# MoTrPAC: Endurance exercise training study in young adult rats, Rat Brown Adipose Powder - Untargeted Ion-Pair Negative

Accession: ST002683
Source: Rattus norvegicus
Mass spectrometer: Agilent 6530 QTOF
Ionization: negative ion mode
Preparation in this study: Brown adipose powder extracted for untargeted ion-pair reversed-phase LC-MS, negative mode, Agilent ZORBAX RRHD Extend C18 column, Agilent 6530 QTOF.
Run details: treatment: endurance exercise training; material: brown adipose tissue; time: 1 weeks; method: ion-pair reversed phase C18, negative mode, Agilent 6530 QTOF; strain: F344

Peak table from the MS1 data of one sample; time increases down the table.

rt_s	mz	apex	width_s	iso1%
336	355.959	2.8e3	6	-
336	561.929	2.7e3	5	-
336	363.920	2.4e3	16	-
336	503.944	2.3e3	19	-
336	417.995	2.3e3	5	-
336	624.984	2.3e3	5	-
336	605.000	2.2e3	4	-
336	421.938	2.2e3	6	-
336	407.954	2.2e3	7	-
337	433.176	6.0e3	5	-
337	467.973	5.3e3	7	42
337	386.978	5.1e3	6	-
337	422.932	4.8e3	25	-
337	543.961	3.2e3	4	51
337	465.065	3.0e3	6	-
337	391.166	2.9e3	4	-
337	549.975	2.9e3	6	-
337	443.889	2.5e3	7	44
337	345.957	2.2e3	12	-
338	576.172	3.3e3	6	-
338	558.162	2.6e3	8	-
338	485.031	2.4e3	6	-
338	320.900	2.2e3	49	-
339	517.975	4.4e3	7	-
339	469.034	2.5e3	6	-
340	232.976	4.0e3	25	-
340	239.034	3.1e3	5	-
340	479.915	2.9e3	6	-
340	201.957	2.8e3	7	-
341	317.969	4.7e3	10	34
341	288.951	3.4e3	11	-
341	385.959	2.4e3	11	-
341	536.924	2.3e3	12	-
341	103.921	2.3e3	22	-
342	363.973	9.2e3	12	22
342	130.944	8.5e3	18	-
342	402.946	6.0e3	5	-
342	445.979	5.1e3	10	-
342	424.928	4.4e3	6	-
342	342.924	4.3e3	6	-
342	202.928	3.7e3	9	-
342	304.959	3.3e3	6	-
342	413.002	2.9e3	11	-
342	518.886	2.8e3	5	-
342	370.953	2.8e3	9	-
342	344.920	2.5e3	6	-
342	526.997	2.3e3	8	-
342	377.989	2.3e3	12	-
343	595.937	1.0e4	7	46
343	303.952	8.5e3	10	-
343	369.008	8.4e3	6	25
343	399.939	7.8e3	7	-
343	365.036	6.5e3	6	-
343	145.014	5.8e3	7	-
343	499.952	5.2e3	7	26
343	384.973	5.1e3	7	-
343	115.921	4.9e3	13	-
343	593.945	3.7e3	7	-
343	251.017	3.6e3	5	-
343	1165.353	3.4e3	6	47
343	270.978	3.4e3	10	-
343	85.030	3.4e3	6	-
343	352.980	3.2e3	11	-
343	517.964	3.0e3	6	-
343	598.941	2.9e3	8	-
343	286.949	2.8e3	9	-
343	83.014	2.7e3	3	-
343	431.962	2.6e3	8	-
343	433.963	2.6e3	7	-
343	324.094	2.5e3	6	-
343	115.003	2.3e3	7	-
343	671.923	2.3e3	5	-
343	273.943	2.2e3	12	-
344	132.924	8.5e3	15	-
344	175.024	5.7e3	7	-
344	308.987	4.7e3	6	-
344	100.934	3.7e3	17	-
344	124.008	3.6e3	8	-
344	444.994	3.3e3	8	-
344	580.970	3.1e3	7	-
344	189.003	3.1e3	9	-
344	575.938	2.9e3	9	-
344	447.964	2.9e3	4	-
344	677.940	2.8e3	6	-
345	496.026	1.0e4	6	28
345	380.030	9.8e3	7	27
345	689.017	7.4e3	4	47
345	111.009	6.1e3	7	-
345	57.035	4.9e3	7	-
345	525.044	4.8e3	6	-
345	481.945	4.7e3	10	30
345	330.998	4.3e3	10	-
345	575.020	4.1e3	7	-
345	312.095	3.8e3	6	-
345	451.010	3.6e3	7	-
345	181.012	3.3e3	9	-
345	523.032	3.1e3	4	-
345	516.006	3.0e3	6	-
345	255.011	3.0e3	7	-
345	117.929	3.0e3	15	-
